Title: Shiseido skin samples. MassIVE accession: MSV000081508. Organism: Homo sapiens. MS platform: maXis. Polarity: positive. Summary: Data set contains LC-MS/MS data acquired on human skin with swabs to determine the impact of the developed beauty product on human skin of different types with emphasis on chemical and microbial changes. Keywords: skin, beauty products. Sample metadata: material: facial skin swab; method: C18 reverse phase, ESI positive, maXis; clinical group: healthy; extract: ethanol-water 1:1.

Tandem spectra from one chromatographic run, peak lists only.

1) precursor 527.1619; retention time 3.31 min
**less abundant, 5–30 %** 343.0994, 199.0600, 185.0819, 325.0942, 344.0955, 507.4903, 525.1923, 217.0677, 524.3389, 332.0821, 182.0522, 285.1204, 383.9716
**abundant, > 30 %** 181.0486

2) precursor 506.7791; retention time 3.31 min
**abundant, > 30 %** 199.0597, 181.0476, 498.2914, 254.1400, 256.9674, 208.9651, 498.5008, 89.0560, 177.0948, 471.3114, 359.8640, 449.2500, 237.0815, 316.9986

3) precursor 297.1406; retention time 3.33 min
**less abundant, 5–30 %** 234.9001, 228.0828, 239.1208, 246.1005, 115.0112, 280.0046, 107.0481
**abundant, > 30 %** 279.1397, 151.0387, 211.0724, 237.0872, 223.0867, 152.0503, 280.1365

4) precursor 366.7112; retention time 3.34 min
**less abundant, 5–30 %** 189.0465, 344.1841, 283.1725, 183.0771, 175.0922, 104.0795, 347.7122, 210.1418
**abundant, > 30 %** 103.0737, 365.1963, 177.1137, 89.0593, 147.1009, 133.0878

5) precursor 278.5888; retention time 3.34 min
**less abundant, 5–30 %** 213.0667, 230.0496, 186.0611, 239.1085, 170.0995, 152.9767, 185.0829, 225.0881, 114.9638, 273.0426, 190.0781
**abundant, > 30 %** 267.0860, 210.0635, 223.0792

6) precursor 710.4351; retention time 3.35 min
**less abundant, 5–30 %** 161.1238, 549.2046, 641.0272, 575.2909, 576.9913, 147.0975, 207.1030, 271.0942
**abundant, > 30 %** 103.0739, 693.4278, 133.0841, 562.7014, 608.0704, 694.4218

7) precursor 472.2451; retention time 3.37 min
**abundant, > 30 %** 283.1696, 181.0615, 469.7191, 429.1536, 469.2690, 376.1902, 442.1603, 409.1243, 396.2284, 203.1046, 424.7244, 89.0591, 443.1959, 261.8947

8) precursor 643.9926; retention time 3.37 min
**abundant, > 30 %** 516.9946, 407.1391, 250.1146, 460.8705, 219.1019, 594.3120, 306.1720, 534.6551, 167.0670, 564.2450, 341.1201, 544.7499, 528.8055, 622.2545

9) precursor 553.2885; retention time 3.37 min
**less abundant, 5–30 %** 481.2776, 255.0541, 273.1253, 329.8975, 89.0582, 340.0804, 419.2195, 225.0856
**abundant, > 30 %** 542.3121, 550.2944, 550.7925, 542.8190, 551.3035, 495.5686

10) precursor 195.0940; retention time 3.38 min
**less abundant, 5–30 %** 149.0143, 186.9360, 187.0770, 130.9986, 177.1088, 158.9682, 159.9662, 105.0283, 163.8339, 171.0654
**abundant, > 30 %** 176.9800

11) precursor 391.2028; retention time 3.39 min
**abundant, > 30 %** 388.7104, 388.8995, 103.0737, 389.2263, 380.7294, 133.0852, 368.8824, 89.0582, 335.0134, 210.1180, 375.1992, 149.0241, 342.2355, 151.0795

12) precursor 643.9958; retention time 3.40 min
**abundant, > 30 %** 271.0944, 309.1874, 547.9993, 591.3202, 442.6511, 419.1649, 319.8839, 285.1054, 335.0286, 554.7419, 394.1367, 451.1806, 488.8180, 318.1739

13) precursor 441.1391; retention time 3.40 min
**abundant, > 30 %** 426.1327, 368.8729, 253.9980, 223.0404, 265.9183, 434.1924, 233.0418, 215.1277, 439.2716, 305.1610, 149.0581, 247.1037, 354.8721, 334.8723

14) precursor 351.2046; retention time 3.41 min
**abundant, > 30 %** 256.0634, 194.1506, 349.1984, 338.8997, 327.2006, 330.9499, 250.9396, 305.1759, 309.0655, 235.9957, 149.0073, 294.1746, 251.1499, 286.8876

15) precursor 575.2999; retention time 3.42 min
**abundant, > 30 %** 481.2592, 572.8162, 333.0611, 111.0831, 411.8271, 565.3270, 464.9761, 133.0856, 293.1013, 403.1190, 175.0920, 410.0165, 240.1155, 171.1046

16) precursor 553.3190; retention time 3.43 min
**abundant, > 30 %** 311.0836, 340.1022, 313.0769, 194.0322, 145.0873, 251.1308, 99.0826, 259.1479, 551.2699, 383.2251, 145.0621, 229.1162, 236.0668, 551.2355

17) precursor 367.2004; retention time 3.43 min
**less abundant, 5–30 %** 325.3780, 365.6599
**abundant, > 30 %** 365.1953, 251.1237, 365.1227, 131.1215, 252.1313, 258.8948, 251.2469, 293.1342, 291.1487, 254.1644, 234.1315, 309.0715

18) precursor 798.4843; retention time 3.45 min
**abundant, > 30 %** 103.0715, 678.4941, 781.4899, 549.1230, 543.3209, 497.1319, 345.1390, 649.6347, 785.6227, 513.8082, 285.1805, 795.4473, 178.1163, 252.1302

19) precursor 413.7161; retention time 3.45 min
**abundant, > 30 %** 279.1307, 249.0295, 411.1367, 177.1138, 224.8707, 243.1435, 410.7226, 398.1294, 370.8781, 193.0601, 404.9635, 351.1785, 356.1583, 321.2031

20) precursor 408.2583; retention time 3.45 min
**abundant, > 30 %** 177.1114, 352.8713, 406.1932, 173.0965, 366.8731, 103.0763, 253.9138, 175.0974, 165.0566, 278.1021, 147.0951, 351.2879, 321.1122, 195.1110

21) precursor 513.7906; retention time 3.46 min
**abundant, > 30 %** 133.0860, 89.0568, 507.9948, 505.2961, 424.8524, 242.9465, 233.0697, 383.2447, 165.0859, 494.3094, 166.0887, 509.9825, 159.0722, 513.7919

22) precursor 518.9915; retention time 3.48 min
**abundant, > 30 %** 133.0848, 89.0570, 498.4956, 507.4963, 516.3122, 508.4999, 177.1088, 449.0256, 219.1252, 457.4999, 453.9446, 124.0831, 381.1047, 199.1246

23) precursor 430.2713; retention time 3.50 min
**less abundant, 5–30 %** 199.0896, 281.1896, 174.0738, 361.2003, 422.2876, 93.0905, 267.1658, 428.1512, 421.8369
**abundant, > 30 %** 103.0747, 424.2422, 421.7640, 276.1653, 278.0534

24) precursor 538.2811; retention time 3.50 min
**abundant, > 30 %** 528.3274, 446.8659, 527.2979, 536.2574, 167.0794, 241.0892, 374.8206, 271.0988, 535.8217, 528.5045, 535.2651, 351.8821, 177.1095, 536.1528

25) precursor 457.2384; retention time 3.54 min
**less abundant, 5–30 %** 188.1038, 89.0574, 446.2604, 177.1119, 254.1419, 455.2520, 217.1260
**abundant, > 30 %** 103.0729, 454.7466, 133.0848, 147.0988, 454.2494, 173.0949, 446.7607

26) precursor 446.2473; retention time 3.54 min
**less abundant, 5–30 %** 107.0683, 209.1348, 148.1036, 444.3096, 173.1034, 87.0416, 323.8531, 101.0577, 205.0825, 127.0763
**abundant, > 30 %** 103.0741, 89.0582, 147.1011, 177.1105

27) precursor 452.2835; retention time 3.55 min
**abundant, > 30 %** 147.1029, 450.2655, 133.0853, 103.0735, 231.1178, 352.1487, 238.0342, 107.0693, 283.1690, 144.0794, 432.9666, 188.1073, 217.1205, 433.2536

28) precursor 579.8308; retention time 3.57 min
**abundant, > 30 %** 177.1102, 153.0555, 290.0464, 350.9378, 232.1293, 391.3468, 133.0927, 402.4035, 288.8571, 391.1494, 339.1347, 541.4926, 572.3465, 577.3937

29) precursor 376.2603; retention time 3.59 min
**less abundant, 5–30 %** 263.1176, 229.0051
**abundant, > 30 %** 257.1730, 299.9029, 307.9885, 211.1034, 258.1797, 133.0811, 83.0471, 262.0708, 266.9565, 339.8864, 261.1627, 361.3479

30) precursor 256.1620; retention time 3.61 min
**less abundant, 5–30 %** 153.0454, 237.9435, 226.0799, 171.0977, 168.0852, 153.0182, 236.9575
**abundant, > 30 %** 167.0853, 165.0707

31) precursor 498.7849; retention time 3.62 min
**abundant, > 30 %** 133.0866, 147.1000, 103.0759, 166.0863, 268.0013, 125.0995, 183.1432, 288.0003, 199.1044, 89.0598, 276.1571, 434.8239, 391.1789, 461.2379

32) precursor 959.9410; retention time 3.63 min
**abundant, > 30 %** 958.0054, 432.2130, 778.7700, 762.0378, 479.8630, 648.4004, 494.8260, 735.6126, 161.0607, 742.0371, 219.1332, 163.0733, 257.0277, 449.2531

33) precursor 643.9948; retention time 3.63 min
**abundant, > 30 %** 223.1042, 642.2527, 372.1213, 216.0260, 105.0771, 626.7711, 422.1440, 540.9222, 90.9724, 205.0254, 223.1459, 339.0862, 283.1677, 591.2267

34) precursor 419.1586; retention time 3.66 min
**less abundant, 5–30 %** 279.0938, 257.0724, 384.1576, 133.0851
**abundant, > 30 %** 330.1106, 401.1551, 167.0686, 383.1451, 323.1227, 315.0865, 369.1293, 331.1168, 247.0960, 402.1622

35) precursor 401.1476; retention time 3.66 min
**abundant, > 30 %** 383.1491, 167.0682, 219.0782, 315.0915, 279.0933, 194.0602, 262.1066, 205.0851, 265.0844, 401.1476, 384.1549, 208.0449, 292.1075, 293.0905

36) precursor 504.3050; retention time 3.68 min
**less abundant, 5–30 %** 257.1219, 216.1355, 410.8306, 345.9278, 109.0625, 266.8569, 332.8682, 299.1220, 340.9800, 153.0596, 97.0983, 430.4876
**abundant, > 30 %** 215.1270, 504.3104

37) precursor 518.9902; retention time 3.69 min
**abundant, > 30 %** 507.5050, 498.4914, 103.0383, 210.1173, 236.1131, 460.2450, 250.1423, 214.1139, 498.9907, 431.1666, 489.4930, 233.0761, 504.4317, 129.0502

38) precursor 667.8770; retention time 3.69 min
**abundant, > 30 %** 667.8696, 133.0881, 177.1119, 428.8070, 664.7318, 232.1323, 89.0626, 166.0901, 494.8463, 534.9283, 343.0884, 333.1366, 533.6689, 661.2289

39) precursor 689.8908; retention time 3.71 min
**abundant, > 30 %** 678.9341, 643.1991, 207.0469, 175.0985, 677.2725, 177.1122, 298.1579, 687.9272, 494.8128, 243.1459, 673.0487, 165.0858, 409.0881, 507.1435

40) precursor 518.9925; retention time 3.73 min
**less abundant, 5–30 %** 508.0588, 289.1428, 462.3275
**abundant, > 30 %** 498.4888, 509.9987, 507.4945, 507.5186, 339.0965, 507.9882, 397.4819, 353.9989, 451.4896, 239.0649, 451.9912

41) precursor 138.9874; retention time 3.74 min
**less abundant, 5–30 %** 84.9587, 120.0175, 103.9722, 121.0400
**abundant, > 30 %** 138.9874, 102.9687, 120.9797, 110.0375

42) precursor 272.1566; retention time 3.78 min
**less abundant, 5–30 %** 211.0741, 235.9671, 168.0874, 234.9695, 241.0792, 236.9477, 182.0756, 137.0059
**abundant, > 30 %** 167.0816, 88.0732, 234.9444, 165.0684, 245.1500, 254.1348

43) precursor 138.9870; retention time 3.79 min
**low abundance, ≤ 5 %** 122.9801
**less abundant, 5–30 %** 102.9707
**abundant, > 30 %** 120.9791, 138.9898, 84.9599

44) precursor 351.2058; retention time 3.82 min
**abundant, > 30 %** 349.1978, 349.1566, 198.0762, 307.2025, 255.1461, 291.1603, 348.8936, 192.1138, 125.0958, 204.8719, 221.1120, 291.1052, 212.9140, 293.8736

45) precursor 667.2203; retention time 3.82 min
**abundant, > 30 %** 651.5110, 138.0645, 283.1532, 440.1449, 528.1819, 348.1846, 584.1548, 601.2181, 655.1871, 340.1336, 449.6511, 479.2367, 470.0345, 665.3240

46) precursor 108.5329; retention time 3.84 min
**less abundant, 5–30 %** 89.9583, 100.9147
**abundant, > 30 %** 86.0054, 90.9453

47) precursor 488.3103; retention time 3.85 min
**less abundant, 5–30 %** 292.8401, 319.3713, 401.2030, 386.2142, 428.8344, 269.1361, 279.1756, 200.1412, 325.2264, 230.9270, 377.0218, 451.2385
**abundant, > 30 %** 215.1270, 199.1280

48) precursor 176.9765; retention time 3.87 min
**less abundant, 5–30 %** 158.9705, 113.9643, 157.9745
**abundant, > 30 %** 176.9776

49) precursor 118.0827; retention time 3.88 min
**less abundant, 5–30 %** 83.9768
**abundant, > 30 %** 118.0852

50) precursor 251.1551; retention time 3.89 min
**less abundant, 5–30 %** 216.9378, 198.9310, 227.9628, 211.1638, 233.1435, 222.9009
**abundant, > 30 %** 234.9524, 213.0955, 230.1370

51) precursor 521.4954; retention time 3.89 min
**less abundant, 5–30 %** 246.9255, 507.9950, 196.0846, 498.5197, 89.0573, 451.9933
**abundant, > 30 %** 507.4994, 499.6713, 215.1364, 325.7764, 496.1607, 441.1399, 209.0438, 189.0898

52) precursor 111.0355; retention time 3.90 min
**abundant, > 30 %** 79.0159, 100.0266, 96.0113, 88.0215

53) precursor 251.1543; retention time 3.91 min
**less abundant, 5–30 %** 198.9296, 235.2668, 135.0807
**abundant, > 30 %** 234.9406, 232.9638, 110.9919, 228.0298, 223.9217, 233.0090, 169.1210, 233.1532, 207.1387, 194.9653, 234.9761

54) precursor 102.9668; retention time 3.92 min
**less abundant, 5–30 %** 79.6825, 99.5296
**abundant, > 30 %** 88.0197, 90.5221, 98.6429

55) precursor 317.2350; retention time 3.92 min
**low abundance, ≤ 5 %** 290.9468
**less abundant, 5–30 %** 199.1864
**abundant, > 30 %** 198.1839

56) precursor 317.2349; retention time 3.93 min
**low abundance, ≤ 5 %** 200.1979, 199.1394, 298.9162, 315.1810, 145.0972, 198.9227, 250.9411, 299.2416
**less abundant, 5–30 %** 208.0949, 271.2391, 310.1208, 199.1900, 162.9957
**abundant, > 30 %** 198.1852

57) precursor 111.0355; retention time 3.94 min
**less abundant, 5–30 %** 109.0356, 99.0138
**abundant, > 30 %** 88.0211

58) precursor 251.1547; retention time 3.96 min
**less abundant, 5–30 %** 227.9641, 192.1187, 211.9716, 236.7834
**abundant, > 30 %** 234.9460, 222.9454, 216.9657, 117.0927, 216.9401, 213.9970, 178.9319, 193.9749

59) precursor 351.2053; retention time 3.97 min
**abundant, > 30 %** 323.1366, 158.1078, 331.8806, 349.2465, 135.1145, 236.9016, 251.0445, 252.1252, 190.0872, 333.3187, 151.1122, 261.1620, 295.1878, 315.2014

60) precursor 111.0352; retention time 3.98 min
**abundant, > 30 %** 97.0281, 96.0100, 91.0266
